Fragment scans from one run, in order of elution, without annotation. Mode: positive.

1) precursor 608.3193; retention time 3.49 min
91.0608 19
106.0277 19
130.0518 28
130.1017 24
147.0797 32
159.0928 26
169.0618 24
173.1449 19
174.1291 18
217.0835 35
234.1095 100
343.1391 18
358.2072 20
384.6922 19
416.2200 21
434.2351 19
448.2567 20
521.7795 22

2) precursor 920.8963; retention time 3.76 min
185.0899 11
272.1272 16
397.2402 21
415.2546 100
416.2664 33
426.1974 17
502.2902 36
503.2884 20
522.2521 11
555.2622 12
697.2498 11
740.2914 10
769.3384 17
770.3388 12
849.3506 19
858.3649 13
861.4253 11
912.8856 11

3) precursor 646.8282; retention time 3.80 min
104.0555 24
158.1002 27
166.0851 15
203.1206 100
231.1156 53
232.1132 21
233.1138 16
233.1429 15
243.1287 15
263.1144 20
288.1315 26
368.1667 18
379.6830 17
384.2401 15
445.2148 19
506.1508 15
544.6611 16
619.3102 16

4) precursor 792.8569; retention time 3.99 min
101.0761 12
136.0730 13
176.0624 12
221.1284 11
229.1554 100
230.0744 11
243.1720 10
263.1354 18
358.1244 13
375.0374 11
454.1956 10
510.2242 12
559.2225 14
659.3043 11
680.3253 10
700.3236 10
769.3638 11
780.3011 11

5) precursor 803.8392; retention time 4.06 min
114.8907 8
115.0527 9
173.1259 8
198.1207 8
229.1545 100
230.1587 20
231.1543 10
279.1303 8
336.1529 9
360.1133 10
375.2108 13
495.2675 15
527.1335 8
559.2357 12
564.3113 10
571.3172 9
691.3362 8
801.7930 9

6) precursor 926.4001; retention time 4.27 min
160.1397 5
167.0827 5
186.0738 6
204.0913 5
242.1441 6
274.0918 6
320.9769 6
627.2859 5
643.2504 6
644.2625 5
756.1802 5
769.3225 5
770.3512 5
817.8589 5
922.0067 100
922.1588 5
923.0094 36
924.0078 19

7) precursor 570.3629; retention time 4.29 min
129.1049 27
152.1658 18
159.0909 13
215.1387 100
216.1425 28
216.1640 13
218.1237 14
219.1436 14
227.1761 15
233.1644 21
284.1813 20
372.7852 15
426.2815 16
434.8736 15
439.3366 14
525.7927 13
552.3457 19
567.7830 15

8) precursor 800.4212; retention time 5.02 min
211.1459 22
229.1560 100
261.0309 18
283.1801 24
332.1630 18
340.1667 22
373.1484 31
458.2384 27
470.1251 18
486.2281 19
556.9686 20
559.3215 23
572.8767 22
606.7890 29
626.4198 20
682.1780 20
683.3594 25
754.0114 19

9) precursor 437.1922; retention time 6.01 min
82.9581 10
100.0356 9
110.0694 9
123.1236 10
136.9487 11
140.1449 16
141.9817 12
150.8933 11
162.1147 10
203.9437 14
246.8938 12
254.0573 10
254.9421 10
298.8355 10
306.1547 9
329.2349 10
354.9940 10
437.1971 100

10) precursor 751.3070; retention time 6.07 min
120.0766 14
175.0353 12
184.0734 31
212.1436 11
215.1363 14
286.1315 12
301.1974 11
389.3046 18
398.2732 12
424.9238 12
437.1924 100
437.2369 14
438.1972 44
438.8371 11
439.2083 13
448.7620 14
520.5135 14
554.3350 12

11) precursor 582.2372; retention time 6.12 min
112.0869 12
120.0005 10
145.0466 11
256.1656 9
262.2142 11
281.1567 10
303.1189 10
308.9542 9
344.9867 8
353.0305 10
432.2039 12
437.1963 100
438.1979 28
439.1976 11
440.2085 10
443.2501 12
443.8614 11
509.9419 9

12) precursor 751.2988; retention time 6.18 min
105.0658 18
135.0033 32
184.0760 13
184.0967 17
205.8927 14
215.1507 18
217.0853 15
243.1503 17
301.1455 13
314.1644 13
343.2310 14
419.2915 15
420.9213 14
437.1906 100
437.2431 13
439.1936 21
457.2023 15
532.2801 13

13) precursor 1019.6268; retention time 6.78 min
104.1093 33
261.1208 20
373.4224 18
463.0273 17
496.3406 100
497.3498 56
498.3477 36
518.3234 47
518.3735 15
519.3271 24
520.3276 17
544.3204 15
633.0644 17
660.8878 15
668.9664 18
774.9520 18
781.9459 18
1017.0591 16

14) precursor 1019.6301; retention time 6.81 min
86.0996 9
104.1060 8
184.0791 16
260.0521 8
368.1934 10
387.2503 12
459.2493 10
478.3153 16
496.3403 100
497.3470 19
498.2570 8
518.3257 30
522.3589 11
744.1472 8
815.1660 8
827.3571 8
924.3986 8
938.1754 8

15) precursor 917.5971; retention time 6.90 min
134.9967 32
184.0777 55
339.2775 34
340.2667 43
340.2890 37
386.1983 32
438.2902 32
480.3020 85
482.2611 100
482.3617 54
483.2752 45
484.2850 35
510.3494 44
544.3298 48
641.5345 38
683.3768 38
806.6172 36
823.3298 33

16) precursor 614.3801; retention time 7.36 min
123.1170 12
135.0016 10
138.0506 9
147.9386 11
223.8536 11
301.1306 9
301.1547 10
304.0645 10
319.9628 9
337.1056 100
337.2182 9
338.1057 44
338.1643 9
339.2591 8
379.1877 9
425.1414 10
497.1797 8
597.5649 9

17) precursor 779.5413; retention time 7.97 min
78.0941 4
146.9827 9
184.0726 21
185.0744 4
224.0169 4
254.8245 4
282.8555 4
338.2772 4
361.2686 4
389.2998 7
390.2761 5
401.2645 100
402.2665 14
403.2722 4
428.2822 4
577.5269 7
591.5212 4
598.4863 6

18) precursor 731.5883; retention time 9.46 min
95.0868 4
109.1080 4
179.1759 4
184.0733 100
185.0764 6
186.0739 4
243.9480 4
284.3121 4
291.2250 4
313.2917 4
337.2711 5
338.2777 5
339.2900 20
340.2922 19
368.3197 4
392.2932 7
393.3014 4
590.5574 6

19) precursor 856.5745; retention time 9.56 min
164.9314 10
184.0728 55
185.0732 26
244.9115 10
343.1360 10
374.7879 9
432.8699 11
577.5106 13
578.5152 11
642.2061 10
678.5441 10
712.5191 9
768.5856 10
772.6306 12
788.5258 11
790.5368 13
795.5581 10
856.5733 100

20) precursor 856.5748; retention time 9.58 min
146.9850 10
184.0745 72
207.9912 11
233.0167 12
254.8151 11
305.9738 11
306.9796 12
376.3823 13
608.5678 11
666.5007 11
742.5663 11
751.5733 11
788.5135 10
796.6030 13
798.5124 13
853.6987 13
854.7007 16
856.5737 100

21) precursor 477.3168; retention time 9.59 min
123.0397 39
135.0061 56
140.0719 39
153.0524 45
166.1025 39
183.0652 46
225.8894 44
228.2739 37
232.0679 40
311.2996 35
335.1368 35
360.2116 35
381.2030 37
426.6631 42
433.2334 42
455.4403 46
466.1380 39
477.3214 100

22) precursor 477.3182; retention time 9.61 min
104.0069 82
105.0108 100
172.0733 72
184.8933 65
185.8893 74
225.0491 88
231.0665 79
242.2770 90
245.1227 79
272.9672 94
284.2917 63
303.1705 76
312.3033 72
353.2880 63
360.1851 72
366.1821 93
475.4154 65
477.3169 72

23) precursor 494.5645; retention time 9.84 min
120.9845 15
147.0115 29
184.8891 26
186.8936 11
193.9929 12
240.2300 15
242.8471 13
245.8391 12
251.0466 11
271.2949 14
310.8368 11
349.1640 11
381.3315 11
425.3707 18
441.1974 12
492.4303 11
492.5576 19
494.5617 100

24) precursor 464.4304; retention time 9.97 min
85.1035 100
86.1016 67
87.9766 74
111.1168 61
113.1354 70
128.9526 74
134.0195 73
141.1668 53
185.8896 66
186.8884 63
198.0034 69
200.9514 77
239.2823 53
255.2726 72
379.1221 62
404.3507 62
422.4284 56
461.4508 58

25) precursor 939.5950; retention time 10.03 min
216.9481 15
340.2808 16
415.1754 21
471.2287 30
472.2406 25
527.3083 25
528.3057 30
565.2238 16
569.5137 16
638.2985 26
639.4182 15
694.3857 16
695.3599 15
749.4210 25
750.4323 17
768.5706 17
816.5944 17
939.5936 100

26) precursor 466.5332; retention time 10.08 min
82.9925 15
115.0335 9
135.0154 14
149.0247 11
150.0203 11
178.9759 10
181.1552 14
184.8882 12
224.8807 9
227.9527 13
231.0847 16
232.0709 10
254.2791 9
257.8163 11
270.3069 10
319.1204 9
422.1991 12
466.5275 100

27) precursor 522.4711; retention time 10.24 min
80.9497 86
85.1010 71
113.1352 71
117.0978 72
127.1639 79
135.0036 67
177.1189 67
190.0262 83
197.2344 81
202.8688 71
216.9220 73
243.8489 79
252.9776 85
258.8223 69
381.1287 78
384.0293 90
480.5097 88
520.5724 100

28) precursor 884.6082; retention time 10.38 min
283.0165 2
301.2910 2
347.0910 2
402.8107 3
417.2351 2
424.8465 3
473.1649 2
478.8639 3
490.5006 2
605.6542 2
647.3067 2
733.0300 2
756.7330 2
796.0514 2
834.5096 3
881.5960 2
882.3044 2
884.6054 100

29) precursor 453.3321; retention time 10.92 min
116.1084 21
128.9591 22
135.0015 28
138.1329 23
156.9874 21
177.0424 21
181.1338 25
184.8904 21
187.0371 100
204.9185 25
207.0954 23
228.2316 47
233.0197 23
281.1364 22
284.2984 37
290.0318 29
383.0059 21
441.0386 22

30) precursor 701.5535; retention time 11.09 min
90.9798 11
97.1088 11
104.0658 11
106.9653 11
158.9637 11
192.9201 13
203.1296 11
211.0563 11
215.9186 11
226.9472 16
264.2645 23
330.9865 13
339.2920 21
369.8928 12
493.0700 12
520.5100 13
699.4333 12
701.5514 100

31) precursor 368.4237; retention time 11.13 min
105.0678 8
133.0865 10
145.1014 9
145.8783 8
147.0571 9
162.9930 11
187.1462 9
195.1212 11
213.1783 9
216.1519 11
240.0880 8
254.1457 8
255.1735 9
324.3281 9
340.1516 8
342.3439 10
363.3457 8
368.4208 100

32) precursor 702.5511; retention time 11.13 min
117.0892 16
119.0852 35
142.9448 18
166.1023 17
184.0723 16
184.8959 18
185.2014 18
223.0598 20
226.9493 30
244.0065 17
248.8809 19
264.2672 32
266.8858 17
307.9391 19
312.1802 16
339.2902 18
340.2873 21
702.5580 100

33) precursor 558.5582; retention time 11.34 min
90.9780 63
98.9254 47
123.0773 61
130.9512 50
158.9669 47
159.9705 53
160.0334 55
162.9968 53
168.0452 72
213.9805 65
216.9246 88
231.0638 50
233.0345 48
242.8439 54
249.9299 50
292.0262 61
298.0836 50
558.5563 100

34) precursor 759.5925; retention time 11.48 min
80.9516 13
90.9774 14
111.1125 13
146.9823 15
167.0543 15
184.0743 38
196.8635 14
206.1382 14
216.9232 15
297.9391 15
301.8671 13
339.2799 19
352.8953 22
354.8890 15
452.7334 13
487.2298 14
756.5394 13
759.5940 100

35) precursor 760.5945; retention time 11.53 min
121.9685 20
146.9853 22
151.1159 22
155.0213 22
158.9615 20
175.9600 20
184.0747 100
198.8689 21
213.9895 22
216.9218 22
226.9531 31
270.9812 22
287.1924 21
305.9397 25
362.9265 21
400.8204 23
442.9998 20
760.5981 73

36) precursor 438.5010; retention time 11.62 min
90.9756 13
135.0045 10
147.0430 12
162.0490 12
176.0628 23
178.9814 15
181.0913 11
184.9747 12
184.9936 10
190.0267 11
191.1051 9
212.0975 10
215.2503 10
216.9189 11
244.2648 10
270.3120 10
379.1840 11
438.5032 100

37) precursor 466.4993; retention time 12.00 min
89.0595 11
104.0112 14
105.0050 11
142.1217 13
158.0780 15
172.0112 12
173.1733 12
195.0718 11
202.9969 14
213.1412 14
227.9591 11
242.2501 11
254.2764 11
270.2813 13
284.2956 13
365.1755 12
464.3166 13
466.4993 100

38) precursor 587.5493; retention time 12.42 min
96.9210 14
104.0112 15
137.0769 13
190.0624 13
200.9684 13
216.0036 13
216.9207 46
222.0788 20
233.0596 14
233.1780 15
260.9446 14
271.1219 13
338.1757 13
380.7769 15
382.9795 13
419.8219 13
465.9758 14
587.5492 100

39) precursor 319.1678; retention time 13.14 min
132.0844 10
138.1029 10
174.1007 10
184.8923 20
212.1087 11
213.1141 19
214.1115 16
233.0962 10
233.9650 10
236.1013 10
237.1135 50
258.1298 16
261.1471 11
263.1458 12
278.1023 14
278.1418 11
303.1437 11
319.1679 100

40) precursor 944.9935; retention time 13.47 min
171.1150 52
198.0506 44
289.9470 47
361.1892 54
368.1474 53
497.1790 44
549.8459 68
600.5612 67
672.6522 50
677.9938 48
788.0775 69
790.5516 57
850.9371 47
861.5237 58
903.0605 48
918.5024 52
943.2292 46
944.9986 100

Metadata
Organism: Homo sapiens
Instrument: maXis
Study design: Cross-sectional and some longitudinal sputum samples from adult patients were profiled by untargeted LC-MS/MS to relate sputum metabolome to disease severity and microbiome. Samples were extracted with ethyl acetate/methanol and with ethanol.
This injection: material: sputum; method: C18 reversed-phase, positive ESI, maXis qTOF
Study: Cross Sectional CF Sputum Samples
Repository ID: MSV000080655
